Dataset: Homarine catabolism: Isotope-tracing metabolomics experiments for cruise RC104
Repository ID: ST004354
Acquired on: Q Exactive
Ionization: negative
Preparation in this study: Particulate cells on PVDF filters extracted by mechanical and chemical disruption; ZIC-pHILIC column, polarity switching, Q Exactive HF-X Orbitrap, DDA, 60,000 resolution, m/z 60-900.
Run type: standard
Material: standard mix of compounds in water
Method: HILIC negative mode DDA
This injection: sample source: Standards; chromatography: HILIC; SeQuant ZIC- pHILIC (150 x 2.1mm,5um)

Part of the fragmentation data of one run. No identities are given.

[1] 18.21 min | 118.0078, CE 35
94.9918 = 1000
64.0180 = 75
100.9247 = 70
91.0289 = 63

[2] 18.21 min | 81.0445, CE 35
81.0446 = 1000
65.0133 = 183
64.0180 = 46
77.9777 = 9

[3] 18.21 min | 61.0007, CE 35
60.9919 = 1000

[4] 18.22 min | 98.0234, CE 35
98.0235 = 1000
70.0288 = 36
80.0242 = 35
66.0086 = 28

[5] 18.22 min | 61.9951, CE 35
61.9872 = 1000
61.9952 = 359
60.9919 = 7

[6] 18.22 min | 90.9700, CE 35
90.9701 = 1000
74.9895 = 88
50.0024 = 45
59.9662 = 11

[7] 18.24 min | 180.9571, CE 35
74.9926 = 1000
140.9646 = 441
158.9753 = 161
180.9570 = 45

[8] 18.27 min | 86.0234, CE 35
86.0235 = 1000
81.9066 = 63
77.0321 = 62
64.9895 = 58

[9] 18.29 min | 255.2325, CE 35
255.2328 = 1000
74.9925 = 25
148.9611 = 22
241.9229 = 17
236.9085 = 15
172.9760 = 14
214.9330 = 13
241.9108 = 11
242.9225 = 10
250.9403 = 8
174.9405 = 7
188.9534 = 7
192.9514 = 7
228.9326 = 7
232.9433 = 6
235.2213 = 5
151.1748 = 5

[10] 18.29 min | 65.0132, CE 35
65.0133 = 1000
64.0054 = 21

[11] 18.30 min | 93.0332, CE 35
93.0333 = 1000
65.0133 = 96
73.0103 = 47
65.9973 = 37
65.0384 = 16
90.9703 = 15
74.9895 = 14
66.0337 = 13
66.0166 = 12
66.0085 = 11
72.9438 = 5

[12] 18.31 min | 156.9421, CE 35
90.9701 = 1000
93.0527 = 254
130.0400 = 108
74.9926 = 102
156.9430 = 50
92.0493 = 48
65.0133 = 42
115.0290 = 41

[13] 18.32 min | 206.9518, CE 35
206.9519 = 1000
132.9833 = 65
74.9926 = 21
188.9411 = 9
126.9042 = 7
140.9647 = 6
168.9607 = 5

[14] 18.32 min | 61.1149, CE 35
60.9919 = 1000

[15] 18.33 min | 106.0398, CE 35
106.0399 = 1000
65.0133 = 154
64.0180 = 105
102.9222 = 8
79.0289 = 7

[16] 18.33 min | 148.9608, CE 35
148.9610 = 1000
74.9926 = 584

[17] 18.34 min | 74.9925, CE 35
74.9926 = 1000
59.9661 = 8

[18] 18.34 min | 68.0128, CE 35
68.0130 = 1000
50.0024 = 372
65.9972 = 28

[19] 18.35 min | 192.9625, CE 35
152.9827 = 1000
94.9918 = 857
192.9627 = 336
174.9648 = 145
152.9166 = 112
152.9539 = 95
74.9927 = 56
190.9744 = 51
148.9610 = 44
134.9807 = 43

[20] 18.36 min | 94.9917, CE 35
94.9918 = 1000
76.9688 = 342
58.9707 = 27

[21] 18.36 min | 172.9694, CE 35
154.9588 = 1000
132.9832 = 444
74.9925 = 223
90.9701 = 111

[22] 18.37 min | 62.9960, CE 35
62.9961 = 1000
60.9919 = 8

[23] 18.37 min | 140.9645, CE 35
74.9926 = 1000
63.9612 = 50

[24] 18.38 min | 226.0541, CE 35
57.0334 = 1000
156.0116 = 932
226.0539 = 626
141.0005 = 316
74.9926 = 77
92.0494 = 74
208.9408 = 72
93.0333 = 62
61.9872 = 45
199.0620 = 43

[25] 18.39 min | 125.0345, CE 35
125.0345 = 1000
67.0289 = 377
67.0323 = 259

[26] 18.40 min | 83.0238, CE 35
83.0238 = 1000
65.0133 = 16
65.9974 = 6
56.0004 = 5

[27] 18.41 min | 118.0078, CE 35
94.9918 = 1000
64.0181 = 97
65.0133 = 95
100.9247 = 72
91.0289 = 70

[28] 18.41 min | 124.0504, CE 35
124.0504 = 1000
82.0398 = 791
82.0286 = 533
60.0168 = 133

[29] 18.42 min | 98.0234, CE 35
98.0235 = 1000
64.8176 = 27
67.5275 = 26
64.7546 = 25
80.3700 = 23
67.1347 = 21
56.1463 = 21
85.8436 = 21
62.2779 = 20
87.1305 = 20
73.5343 = 20
62.6312 = 20
78.5120 = 19
80.8509 = 18
55.8380 = 18
57.4867 = 17

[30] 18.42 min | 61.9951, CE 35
61.9871 = 1000
61.9952 = 371
60.9919 = 6

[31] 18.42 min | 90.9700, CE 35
90.9701 = 1000
74.9895 = 99
50.0024 = 46
59.9660 = 10
73.8761 = 9
75.1076 = 7
83.0402 = 7

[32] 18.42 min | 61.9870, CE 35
61.9871 = 1000
61.9952 = 382
60.9920 = 6

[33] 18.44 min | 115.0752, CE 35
115.0753 = 1000
74.9926 = 485
73.0396 = 307
71.0489 = 154
97.9301 = 128
71.0126 = 124

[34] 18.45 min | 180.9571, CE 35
74.9926 = 1000
140.9646 = 454
158.9754 = 142

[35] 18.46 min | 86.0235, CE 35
86.0235 = 1000
73.6728 = 91
64.8670 = 90
50.8455 = 86
79.8997 = 82
73.7257 = 80
70.5527 = 79
73.7351 = 77
70.5882 = 74
73.6641 = 73
66.5668 = 71
81.5122 = 71
70.6902 = 67

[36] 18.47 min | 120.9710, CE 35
94.9918 = 1000
120.9711 = 292

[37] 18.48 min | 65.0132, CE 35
65.0133 = 1000
64.0054 = 23
64.9690 = 9

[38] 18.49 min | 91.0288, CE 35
91.0289 = 1000
74.9895 = 315
50.0024 = 233
64.0180 = 61

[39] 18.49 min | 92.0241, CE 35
65.0133 = 1000
92.0241 = 676
50.0024 = 75

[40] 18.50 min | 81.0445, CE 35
81.0446 = 1000
65.0133 = 157
64.0180 = 41
62.9962 = 9
63.9073 = 9
